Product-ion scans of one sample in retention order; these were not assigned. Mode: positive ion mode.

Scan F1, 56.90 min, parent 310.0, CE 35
strong (>30%): 246.1 267.9 282.0
medium (5-30%): 177.2 202.1 204.0 209.2 244.1 245.3 247.1
weak (<5%): 208.1

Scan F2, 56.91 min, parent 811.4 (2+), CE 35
strong (>30%): 680.2 736.8 737.5
medium (5-30%): 666.5 681.0 722.8 788.4 793.9 1066.5 1164.6 1165.6 1222.5
weak (<5%): 728.8 1166.5

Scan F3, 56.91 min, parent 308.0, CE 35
strong (>30%): 202.0 244.1 265.9 280.0
medium (5-30%): 175.1 208.2 209.2 245.1

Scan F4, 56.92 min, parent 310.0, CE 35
strong (>30%): 246.1 267.9 282.0
medium (5-30%): 202.0 204.0 209.2 244.1 245.2 247.1
weak (<5%): 177.2 208.1

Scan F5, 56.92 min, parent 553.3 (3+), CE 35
strong (>30%): 426.0 451.4 541.7 575.4 622.0 631.7 632.4 676.4 690.2 691.0 701.5 733.1
medium (5-30%): 533.8 681.7

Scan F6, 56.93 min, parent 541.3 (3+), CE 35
strong (>30%): 736.6
medium (5-30%): 491.1 509.6 680.0 737.5

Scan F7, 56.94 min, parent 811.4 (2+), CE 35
strong (>30%): 680.3 736.7
medium (5-30%): 666.2 722.8 728.0 737.4 788.2 788.9 793.6 1066.4 1164.5 1165.6 1166.7 1222.5

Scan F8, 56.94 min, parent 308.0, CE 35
strong (>30%): 244.1 266.0 280.0
medium (5-30%): 175.1 202.1 208.0 209.2 245.1

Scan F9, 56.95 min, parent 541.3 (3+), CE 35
strong (>30%): 736.6
medium (5-30%): 491.4 509.6 525.5

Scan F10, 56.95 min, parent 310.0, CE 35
strong (>30%): 246.0 268.0 282.0
medium (5-30%): 177.1 202.1 204.1 209.1 244.1 245.1 247.1

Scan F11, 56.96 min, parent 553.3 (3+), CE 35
strong (>30%): 542.1 575.4 632.2 676.8 681.7 690.3 691.2 733.7 748.2
medium (5-30%): 405.9 455.3 468.7 738.0 747.0

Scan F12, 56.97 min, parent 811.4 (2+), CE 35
strong (>30%): 680.5 736.9
medium (5-30%): 666.2 679.8 722.8 723.4 788.5 793.6 1066.6 1164.5 1165.5 1222.6
weak (<5%): 666.9 728.2

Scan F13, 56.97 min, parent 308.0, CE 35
strong (>30%): 244.1 266.0 280.0
medium (5-30%): 175.0 202.1 208.1 209.1 245.1

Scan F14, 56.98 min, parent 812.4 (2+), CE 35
strong (>30%): 680.6 681.5 737.1 738.0
medium (5-30%): 667.1 723.8 789.4 794.7 1066.4 1067.5 1068.5 1165.6 1166.6 1167.5

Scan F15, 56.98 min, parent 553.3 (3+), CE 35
strong (>30%): 632.1 676.6 690.4 701.5 733.1
medium (5-30%): 451.4 457.0 534.0 538.6 541.4 542.1 575.2 576.0 621.7

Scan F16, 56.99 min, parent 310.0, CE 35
strong (>30%): 246.0 268.0 282.0
medium (5-30%): 177.1 202.0 204.2 209.2 244.1 245.1 247.1
weak (<5%): 208.1

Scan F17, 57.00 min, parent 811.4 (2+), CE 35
strong (>30%): 680.2 736.8 737.5
medium (5-30%): 666.3 681.0 722.7 723.3 788.4 793.6 1066.5 1164.6 1165.5 1166.6 1222.5

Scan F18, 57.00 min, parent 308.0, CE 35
strong (>30%): 202.0 244.0 266.0 280.0
medium (5-30%): 175.1 208.1 209.2 245.1

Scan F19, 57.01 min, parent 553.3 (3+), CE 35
strong (>30%): 481.1 541.9 575.4 621.7 631.8 676.6 690.3 691.0 701.5 733.0
medium (5-30%): 457.2 538.5 632.6 681.5

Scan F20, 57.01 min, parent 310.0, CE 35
strong (>30%): 246.1 268.0 282.0
medium (5-30%): 177.1 202.0 204.1 208.1 244.1 245.3 247.1

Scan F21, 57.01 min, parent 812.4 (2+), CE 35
strong (>30%): 681.2 737.0 737.9
medium (5-30%): 666.2 667.3 680.2 722.8 723.7 789.4 794.6 1165.5 1166.5 1167.5 1224.6

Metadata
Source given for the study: Spinacia oleracea
Acquired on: LTQ-FT (Thermo Fisher Scientific)
Sample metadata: organism: Spinacia oleracea; tissue: leaf; cultivar: Wasesaradaakari
Title: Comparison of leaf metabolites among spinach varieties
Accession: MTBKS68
